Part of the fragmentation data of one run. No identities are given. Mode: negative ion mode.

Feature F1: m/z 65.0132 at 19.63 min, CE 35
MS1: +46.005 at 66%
65.0133;1000  64.0054;22  64.9690;6

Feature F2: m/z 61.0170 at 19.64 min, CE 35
60.9919;1000

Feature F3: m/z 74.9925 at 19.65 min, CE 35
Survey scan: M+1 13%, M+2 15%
74.9925;1000

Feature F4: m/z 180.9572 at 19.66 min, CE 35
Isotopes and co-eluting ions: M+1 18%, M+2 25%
74.9926;1000  140.9646;473  158.9752;143  180.9573;46  154.0402;20  55.9955;15  77.9381;15  72.8858;12  75.0914;12  52.0461;12

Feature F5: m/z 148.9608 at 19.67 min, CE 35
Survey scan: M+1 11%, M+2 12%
148.9608;1000  74.9925;569  106.0398;25  75.9932;13  65.9973;11  90.9700;8  107.0234;6  122.0344;6

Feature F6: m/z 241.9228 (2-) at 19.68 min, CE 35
228.9329;1000  74.9925;852  241.9227;782  229.4335;445  215.9439;394  216.4436;280  202.9536;265  175.9746;182  228.9062;179  228.9216;178  250.9385;162  237.9393;155  228.9439;149  455.2531;145  64.0620;140  330.9367;131  54.7526;127  123.6942;127  166.7267;124  358.8691;119  308.1547;119  306.3827;113  99.7234;112  59.1698;112  88.9431;112  137.0232;111  208.6542;111  468.2606;109

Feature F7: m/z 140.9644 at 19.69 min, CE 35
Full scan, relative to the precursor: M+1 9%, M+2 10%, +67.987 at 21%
74.9926;1000  63.9613;44  75.9933;20  140.9647;11

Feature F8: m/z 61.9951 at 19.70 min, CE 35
61.9871;1000  61.9952;432  60.9919;7

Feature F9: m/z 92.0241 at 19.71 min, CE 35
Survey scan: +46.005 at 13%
65.0132;1000  92.0241;617  50.0023;49  64.0179;17  75.9892;11  51.9811;10

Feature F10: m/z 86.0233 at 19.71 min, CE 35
86.0235;1000  73.9237;51  55.9329;50

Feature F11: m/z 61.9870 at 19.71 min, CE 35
61.9872;1000  61.9952;441  60.9919;7

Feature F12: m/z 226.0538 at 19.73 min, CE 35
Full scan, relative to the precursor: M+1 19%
156.0116;1000  57.0334;958  226.0540;602  141.0006;324  92.0494;100  63.9612;42  74.9926;40  199.0621;37  93.0332;37  222.1219;31  64.9692;24  65.0133;20  147.1203;17  76.9900;17

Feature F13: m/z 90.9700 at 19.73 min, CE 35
90.9701;1000  74.9895;93  50.0024;51  69.9871;8

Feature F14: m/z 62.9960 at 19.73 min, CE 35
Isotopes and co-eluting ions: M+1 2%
62.9961;1000  60.9919;7

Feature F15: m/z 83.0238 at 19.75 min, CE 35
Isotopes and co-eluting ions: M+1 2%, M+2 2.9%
83.0238;1000  65.0133;16  65.9973;9

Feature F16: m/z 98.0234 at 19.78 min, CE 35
98.0235;1000  80.0241;20  75.9089;19  92.1170;18  81.1067;18  80.0649;17  64.9000;16  62.8995;15

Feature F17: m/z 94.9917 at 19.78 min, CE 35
76.9688;1000  94.9918;412  68.0129;20  78.9177;13

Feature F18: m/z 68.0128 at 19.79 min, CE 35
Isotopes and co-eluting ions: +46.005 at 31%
68.0130;1000  50.0024;358  65.9973;28

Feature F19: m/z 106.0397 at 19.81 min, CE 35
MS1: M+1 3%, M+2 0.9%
106.0399;1000  65.0133;156  64.0181;119  79.0289;9  64.8960;5

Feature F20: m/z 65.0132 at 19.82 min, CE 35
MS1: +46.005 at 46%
65.0133;1000  64.0054;25

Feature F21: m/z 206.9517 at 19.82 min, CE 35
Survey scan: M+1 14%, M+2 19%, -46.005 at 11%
206.9518;1000  132.9832;71  74.9925;16  188.9408;6

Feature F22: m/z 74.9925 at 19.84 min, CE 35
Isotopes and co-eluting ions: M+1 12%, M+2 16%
74.9925;1000

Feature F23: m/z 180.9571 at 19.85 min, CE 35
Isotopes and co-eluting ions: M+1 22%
74.9925;1000  140.9645;478  158.9753;156  180.9574;40  154.0401;31  82.0398;28  75.9933;23  138.0662;20  94.8941;16  60.0532;14  167.9050;13  61.0103;13  75.9348;13

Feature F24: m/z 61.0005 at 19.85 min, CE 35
60.9919;1000

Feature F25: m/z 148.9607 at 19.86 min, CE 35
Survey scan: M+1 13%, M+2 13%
148.9608;1000  74.9925;567  106.0397;14  90.9701;14  75.9932;13  65.0133;9  65.9972;6  81.0445;6

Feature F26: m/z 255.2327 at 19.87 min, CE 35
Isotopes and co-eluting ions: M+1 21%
255.2328;1000  216.9944;37  241.9229;36  74.9926;29  228.9330;20  172.9759;16  148.9609;15  214.9330;14  242.9217;12  250.9391;12  241.9110;12  241.9349;10  215.9435;8  188.9538;8  228.9215;8  228.9439;7  76.9902;6  232.9646;6  229.9325;6  242.9349;5  66.9374;5

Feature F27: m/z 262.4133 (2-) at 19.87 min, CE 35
249.9119;1000  258.4290;782  258.9281;680  262.4138;480  222.9144;453  257.9286;432  74.9926;427  236.9218;415  271.9182;368  280.9203;319  271.4191;313  235.9331;199  306.8986;190  236.4343;182  60.9919;181  245.4398;179  244.9391;178  156.9429;168  249.4239;164  223.9317;161  236.9338;157  216.4372;144  222.9300;133  222.9437;119  509.1325;115  270.9176;115  467.1497;107  59.2350;106

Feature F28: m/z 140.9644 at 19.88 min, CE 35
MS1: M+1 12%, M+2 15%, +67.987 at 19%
74.9925;1000  63.9611;55  99.0551;19  140.9642;16  93.0333;13  75.9933;11  108.8919;11

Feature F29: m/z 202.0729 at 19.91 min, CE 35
175.0620;1000  202.0728;554  82.0398;455  74.9927;447  132.0556;435  106.0399;415  133.0398;368  135.9818;337  76.9902;316  124.0507;264  148.0508;247  200.0891;222  147.0663;203  120.0262;201  76.0175;196  134.0348;194  82.0868;171

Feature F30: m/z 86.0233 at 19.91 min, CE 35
86.0235;1000  69.4182;68  63.9978;61  61.5350;60  64.0666;52

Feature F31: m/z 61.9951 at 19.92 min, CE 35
61.9871;1000  61.9952;437  60.9919;6

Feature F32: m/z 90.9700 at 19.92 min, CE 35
90.9701;1000  74.9895;93  50.0024;61  59.9661;11  64.0180;11  59.9772;8  65.0133;8  51.9540;7  75.9397;7

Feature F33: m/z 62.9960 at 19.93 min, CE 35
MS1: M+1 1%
62.9961;1000  60.9918;5

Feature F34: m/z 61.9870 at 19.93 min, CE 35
61.9871;1000  61.9952;449  60.9919;8

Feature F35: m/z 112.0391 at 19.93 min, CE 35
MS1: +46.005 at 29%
112.0393;1000  67.0290;302  70.0288;215  72.8866;209  82.0361;169

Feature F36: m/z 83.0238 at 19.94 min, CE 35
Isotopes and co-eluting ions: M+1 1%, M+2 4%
83.0238;1000  65.0133;22  65.9972;5

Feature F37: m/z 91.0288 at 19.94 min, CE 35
91.0289;1000  74.9895;297  50.0024;241  59.9660;41  64.0180;40

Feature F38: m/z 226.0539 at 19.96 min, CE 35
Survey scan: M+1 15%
156.0115;1000  57.0333;850  226.0538;579  141.0006;264  92.0493;84  74.9926;51  63.9612;35  93.0334;31  199.0620;18  172.0512;18  64.9691;18  146.1153;18  212.9464;17  100.0599;16  85.8680;15  63.0142;14  145.9393;14

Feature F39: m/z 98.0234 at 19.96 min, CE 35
98.0235;1000  70.0286;62  80.0241;26  66.0085;19  87.0655;18  50.9254;17

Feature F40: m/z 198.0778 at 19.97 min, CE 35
172.9760;1000  171.0667;842  132.9833;636  74.9926;384  198.0776;352  156.0560;264  65.0133;233  157.0511;185  106.0399;178  144.0556;162  93.0334;160  130.0402;157  90.9701;124  132.0559;120  90.0084;112  141.0004;112  78.9176;105  138.1741;103  53.9161;96  96.8690;95  171.0312;95  173.0244;94

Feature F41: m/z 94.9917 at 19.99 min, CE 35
76.9688;1000  94.9917;404  68.0129;12  78.9177;11

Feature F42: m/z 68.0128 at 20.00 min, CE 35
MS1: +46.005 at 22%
68.0129;1000  50.0024;383  65.9973;37

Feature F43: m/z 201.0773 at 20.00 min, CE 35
174.9735;1000  134.9805;621  74.9925;572  76.9900;453  174.0662;428  201.0772;315  137.0346;251  65.0133;204  132.9829;181  94.9916;172  75.9932;123  73.0508;117  160.0506;115  86.0548;114  147.0558;109  63.9983;93

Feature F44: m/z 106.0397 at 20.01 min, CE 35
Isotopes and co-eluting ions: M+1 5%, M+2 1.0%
106.0398;1000  65.0133;151  64.0180;106

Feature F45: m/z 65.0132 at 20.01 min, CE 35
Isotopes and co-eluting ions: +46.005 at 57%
65.0133;1000  64.0054;21

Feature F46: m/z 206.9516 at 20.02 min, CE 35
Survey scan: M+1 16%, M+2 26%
206.9518;1000  132.9832;62  74.9925;15  188.9415;5

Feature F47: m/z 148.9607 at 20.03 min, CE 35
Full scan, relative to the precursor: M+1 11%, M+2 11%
148.9609;1000  74.9925;573  75.9933;19  106.0398;17  90.9701;9  81.0446;9  65.9974;7  65.0134;7  107.0240;6  100.1249;6  121.0506;6  122.0348;6  82.9365;6

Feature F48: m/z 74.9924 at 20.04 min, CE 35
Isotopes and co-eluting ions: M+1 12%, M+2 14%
74.9925;1000

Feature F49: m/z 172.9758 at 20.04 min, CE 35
131.0815;1000  132.9832;933  172.9760;831  74.9925;454  154.9588;194  90.9701;169  132.0556;95  154.9468;91  146.0349;76  91.0289;46  119.0243;44  156.0769;42  65.0133;35  131.0353;31  133.9839;29  146.0714;28  67.0289;21  105.0446;20  106.0398;19  130.0400;17  81.0444;15  65.9972;14  145.0504;11  111.0802;11  73.0274;11

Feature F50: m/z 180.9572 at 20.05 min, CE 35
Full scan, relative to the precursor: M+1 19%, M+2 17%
74.9926;1000  140.9646;372  158.9752;142  180.9569;40  75.9931;16  82.0398;16  78.9579;14  154.0394;13  50.9223;13

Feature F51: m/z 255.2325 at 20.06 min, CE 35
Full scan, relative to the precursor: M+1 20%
255.2327;1000  74.9925;33  241.9228;28  148.9609;20  228.9324;17  215.9431;16  242.9216;15  241.9111;13  172.9759;11  241.9344;9  214.9336;9  174.9401;8  250.9268;8  188.9536;8  215.9539;7  76.9900;7  202.9536;6  229.9322;6  250.9403;6  207.9490;6  72.8868;5  83.0483;5

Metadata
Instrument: Q Exactive
Latitude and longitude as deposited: 48.15 N, 123.01 W
Treatment: 13C7,15N-labelled homarine
Method: HILIC negative mode DDA
Material: marine particulate matter on filter
Setting: Puget Sound seawater, 8 m depth, summer
Time: 96 hours
Dose: 90 nM
Project: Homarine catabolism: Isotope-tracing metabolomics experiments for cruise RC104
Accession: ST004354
